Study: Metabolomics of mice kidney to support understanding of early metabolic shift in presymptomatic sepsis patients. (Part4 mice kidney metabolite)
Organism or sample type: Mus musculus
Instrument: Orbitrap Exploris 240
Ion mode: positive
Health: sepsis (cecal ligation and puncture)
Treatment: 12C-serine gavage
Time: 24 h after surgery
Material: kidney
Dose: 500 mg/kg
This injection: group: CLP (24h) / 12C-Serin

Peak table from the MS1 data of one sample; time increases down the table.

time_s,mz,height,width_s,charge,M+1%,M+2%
396,324.190,9.1e5,3,-,-,-
396,771.433,9.0e5,3,1,40,-
396,171.113,7.9e5,5,-,-,-
396,658.816,7.9e5,3,-,-,-
396,187.108,6.8e5,4,-,-,-
396,776.109,6.1e5,3,3,168,-
396,478.301,5.8e5,3,-,-,-
396,566.314,4.8e5,3,-,-,-
396,768.933,4.5e5,3,-,-,-
396,283.142,4.0e5,3,-,-,-
397,619.814,2.6e6,3,2,74,-
397,716.893,2.6e6,5,2,59,-
397,433.748,2.2e6,3,2,51,-
397,848.767,2.1e6,3,3,118,-
397,331.989,1.8e6,3,3,63,-
397,256.166,1.7e6,3,-,-,-
397,358.174,1.7e6,3,-,-,-
397,680.412,1.7e6,3,2,87,-
397,446.240,1.6e6,3,1,40,-
397,456.165,1.3e6,3,-,-,-
397,549.783,1.2e6,3,2,51,-
397,296.158,1.2e6,3,-,-,-
397,453.943,1.1e6,3,-,-,-
397,637.077,9.8e5,3,2,41,-
397,276.134,7.8e5,3,-,-,-
397,213.160,6.9e5,9,-,-,-
397,247.144,6.8e5,3,-,-,-
397,466.614,6.2e5,3,-,-,-
397,368.161,6.1e5,3,-,-,-
397,413.545,5.8e5,3,3,106,-
397,770.644,5.8e5,3,-,-,-
397,497.480,5.7e5,3,2,100,-
397,498.341,4.9e5,7,-,-,-
397,477.329,4.8e5,4,-,-,-
397,627.324,4.5e5,3,-,-,-
397,546.269,4.4e5,3,-,-,-
398,405.217,2.6e6,3,-,-,-
398,478.266,1.7e6,3,3,69,-
398,495.767,9.6e5,3,-,-,-
398,806.895,8.5e5,3,-,-,-
398,427.199,8.4e5,3,-,-,-
398,389.240,8.1e5,4,-,-,-
398,521.748,7.2e5,3,-,-,-
398,579.818,6.9e5,3,-,-,-
398,399.261,6.8e5,5,-,-,-
398,772.757,6.6e5,3,3,126,-
398,487.267,5.9e5,5,-,-,-
398,831.455,5.5e5,5,-,-,-
398,586.005,5.1e5,3,3,125,-
398,411.222,4.9e5,4,-,-,-
398,352.187,4.1e5,5,-,-,-
398,496.283,4.0e5,3,-,-,-
398,373.245,2.1e6,5,1,20,-
398,623.842,1.8e6,3,2,43,-
398,777.918,1.6e6,3,-,-,-
398,76.039,1.5e6,3,-,-,-
398,255.132,1.5e6,5,-,-,-
398,693.427,1.4e6,3,-,-,-
398,623.591,1.3e6,3,2,86,-
398,503.298,1.1e6,3,-,-,-
398,853.438,1.0e6,3,3,155,-
398,395.227,8.7e5,5,-,-,-
398,640.581,8.4e5,3,-,-,-
398,580.070,7.8e5,3,-,-,-
398,403.255,7.5e5,5,-,-,-
398,640.331,7.3e5,3,2,89,-
398,778.418,6.0e5,3,-,-,-
398,557.331,4.6e5,3,-,-,-
398,561.300,3.9e5,3,-,-,-
399,657.675,1.7e6,3,3,100,-
399,346.180,1.7e6,3,-,-,-
399,399.128,1.4e6,3,-,-,-
399,777.666,9.3e5,3,2,119,-
399,327.137,6.4e5,6,-,-,-
399,612.647,6.4e5,3,3,79,-
399,283.126,6.3e5,3,-,-,-
399,741.906,5.4e5,3,-,-,-
399,742.154,4.5e5,3,-,-,-
399,687.632,3.8e5,7,-,-,-
400,698.849,2.8e6,3,2,70,-
400,476.307,2.4e6,3,-,-,-
400,642.372,1.7e6,3,2,78,-
400,708.740,1.5e6,2,3,88,-
400,516.339,1.4e6,3,-,-,-
400,318.203,1.2e6,4,-,-,-
400,816.961,1.2e6,3,2,102,-
400,675.387,9.4e5,3,3,133,-
400,754.918,9.1e5,3,2,108,-
400,670.338,9.1e5,3,2,92,-
400,281.099,8.9e5,3,-,-,-
400,442.556,8.2e5,3,3,73,-
400,656.378,7.4e5,3,-,-,-
400,410.258,7.1e5,3,-,-,-
400,466.236,7.1e5,3,3,59,-
400,585.367,7.0e5,2,-,-,-
400,662.347,5.8e5,5,-,-,-
400,413.276,5.3e5,5,-,-,-
400,674.322,5.2e5,3,2,84,-
400,350.206,3.8e5,5,-,-,-
400,483.762,2.4e6,3,2,56,-
